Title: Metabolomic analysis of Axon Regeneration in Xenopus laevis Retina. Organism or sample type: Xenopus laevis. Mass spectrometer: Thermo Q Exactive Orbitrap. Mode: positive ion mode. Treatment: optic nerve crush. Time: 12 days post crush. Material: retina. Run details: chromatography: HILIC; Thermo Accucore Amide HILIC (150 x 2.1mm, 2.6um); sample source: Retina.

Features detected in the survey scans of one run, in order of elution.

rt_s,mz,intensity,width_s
47,443.3335,5.5e5,5
47,473.3440,5.5e5,4
47,438.3781,5.4e5,5
47,301.2156,4.8e5,5
47,415.3022,4.7e5,4
47,429.3179,4.3e5,5
47,398.2407,4.3e5,6
47,531.3858,4.3e5,4
47,219.0947,4.0e5,5
47,208.1177,3.7e5,6
47,401.2867,3.7e5,5
47,517.3703,3.6e5,3
47,434.3118,3.3e5,7
47,424.3624,3.2e5,6
47,410.3468,3.0e5,4
47,570.4565,2.9e5,7
47,399.3074,2.5e5,5
47,396.3311,2.4e5,5
47,556.4410,2.3e5,7
47,90.9771,2.2e5,5
47,284.3239,2.0e5,7
47,461.3477,1.9e5,7
47,516.2946,1.8e5,6
47,540.4463,1.5e5,7
47,414.2146,1.5e5,8
47,206.1020,1.5e5,6
47,277.0824,1.2e5,6
47,104.9926,1.1e5,4
47,452.3937,1.1e5,8
47,466.4095,1.1e5,5
47,477.3427,1.0e5,7
48,299.3055,2.2e5,13
48,528.2771,1.6e5,14
48,546.3992,1.3e5,13
49,256.1751,1.2e6,13
49,432.2797,1.2e6,14
49,393.2087,8.7e5,14
49,326.3776,8.5e5,14
49,493.3128,7.7e5,13
49,296.2943,7.1e5,4
49,478.2923,6.7e5,13
49,698.4229,6.6e5,14
49,212.1490,6.6e5,6
49,444.3311,6.6e5,14
49,409.1828,6.4e5,13
49,284.3389,5.9e5,8
49,453.2090,5.5e5,4
49,314.3047,5.5e5,7
49,160.1331,5.5e5,5
49,537.3390,5.5e5,13
49,449.3478,5.2e5,5
49,366.2916,5.2e5,13
49,313.3207,5.0e5,13
49,449.2867,5.0e5,13
49,571.3000,4.8e5,13
49,708.5100,4.7e5,5
49,277.1046,4.7e5,5
49,509.2869,4.6e5,4
49,483.2476,4.5e5,14
49,285.2897,4.1e5,5
49,399.2500,4.1e5,5
49,543.2479,4.0e5,13
49,342.1012,4.0e5,6
49,621.4392,3.9e5,14
49,320.2942,3.8e5,13
49,497.2352,3.7e5,5
49,285.3276,3.5e5,8
49,268.2113,3.4e5,14
49,615.3262,3.3e5,13
49,495.0897,3.2e5,13
49,306.1599,3.1e5,13
49,258.2787,3.1e5,13
49,389.2567,3.0e5,14
49,434.2662,2.9e5,4
49,146.0187,2.9e5,6
49,405.2605,2.9e5,5
49,400.3052,2.9e5,4
49,719.3526,2.9e5,13
49,557.1783,2.8e5,7
49,345.2306,2.8e5,13
49,444.3077,2.7e5,7
49,188.1643,2.7e5,5
49,656.3929,2.6e5,14
49,277.0774,2.6e5,6
49,499.2215,2.4e5,4
49,736.5418,2.4e5,5
49,589.2707,2.3e5,4
49,439.2214,2.3e5,13
49,301.2044,2.3e5,14
49,391.1928,2.3e5,13
49,284.3436,2.3e5,5
49,598.3423,2.2e5,5
49,669.4172,2.2e5,7
49,700.4193,2.1e5,14
49,680.4792,2.1e5,8
49,511.0846,2.1e5,14
49,271.2741,2.1e5,13
49,242.2474,2.1e5,5
49,284.3201,2.0e5,14
49,588.2773,2.0e5,4
49,709.4914,2.0e5,14
49,541.2613,1.9e5,8
49,414.3361,1.9e5,5
49,554.3163,1.8e5,6
49,529.2710,1.8e5,14
49,368.3517,1.7e5,14
49,350.3259,1.7e5,12
49,322.2947,1.6e5,6
49,389.2502,1.6e5,16
49,485.2448,1.5e5,14
49,148.0967,1.5e5,7
49,276.2685,1.5e5,5
49,408.3677,1.5e5,5
49,796.5404,1.5e5,13
49,136.1120,1.5e5,6
49,284.2947,1.4e5,4
49,452.3210,1.4e5,3
49,721.3486,1.4e5,17
49,340.3570,1.4e5,6
49,334.2865,1.3e5,15
49,373.2194,1.3e5,5
49,536.3640,1.2e5,8
49,121.0164,1.2e5,9
49,472.3390,1.2e5,4
49,457.2764,1.1e5,7
49,355.2814,1.1e5,7
49,295.0878,1.1e5,5
49,617.3226,1.1e5,14
49,569.3137,1.0e5,13
56,95.0609,5.5e5,3
56,101.1078,1.8e5,5
57,219.0948,1.4e6,4
57,432.2788,1.3e6,4
57,399.2501,1.3e6,4
57,438.3783,1.3e6,4
57,346.3100,1.3e6,4
57,576.4094,1.3e6,4
57,487.3599,1.2e6,4
57,324.1507,1.2e6,4
57,459.3285,1.2e6,4
57,180.0588,1.2e6,4
57,532.3831,1.1e6,4
57,493.3129,1.1e6,4
57,454.3731,1.1e6,4
57,415.3024,1.1e6,4
57,132.1019,1.1e6,4
57,620.4355,1.1e6,4
57,410.3471,1.1e6,4
57,610.3708,1.0e6,4
57,301.2158,1.0e6,4
57,468.3888,1.0e6,4
57,566.3446,1.0e6,4
57,327.0727,1.0e6,4
57,498.3992,1.0e6,4
57,476.3059,9.8e5,4
57,144.9821,9.6e5,4
57,125.1074,9.5e5,4
57,429.3182,9.5e5,4
57,424.3626,9.4e5,4
57,394.3522,9.3e5,4
57,342.1013,9.3e5,4
57,512.4150,9.2e5,4
57,570.4568,8.9e5,4
57,654.3968,8.8e5,4
57,228.2684,8.7e5,4
57,527.2739,8.7e5,4
57,318.2788,8.6e5,4
57,473.3442,8.5e5,4
57,488.3568,8.5e5,4
57,473.2640,8.5e5,4
57,301.0749,8.3e5,4
57,132.0032,8.2e5,4
57,556.4411,8.2e5,4
57,203.1753,8.2e5,4
57,440.3576,8.1e5,4
57,314.3049,8.1e5,4
57,208.1178,8.0e5,4
57,483.2478,8.0e5,4
57,409.1830,7.8e5,4
57,118.0865,7.8e5,4
57,371.0918,7.8e5,4
57,449.2867,7.6e5,4
57,522.3185,7.4e5,4
57,139.1229,7.4e5,4
57,118.1228,7.3e5,4
57,434.3119,7.2e5,4
57,484.3836,7.2e5,4
57,537.3391,7.2e5,4
57,313.3208,7.1e5,4
57,542.4255,7.1e5,4
57,445.3129,7.1e5,4
57,399.3076,7.0e5,4
57,437.2351,6.9e5,4
57,326.3777,6.9e5,4
57,401.2868,6.8e5,4
57,531.3860,6.7e5,4
57,141.1385,6.6e5,4
57,396.3315,6.6e5,4
57,517.3704,6.6e5,4
57,365.1568,6.6e5,4
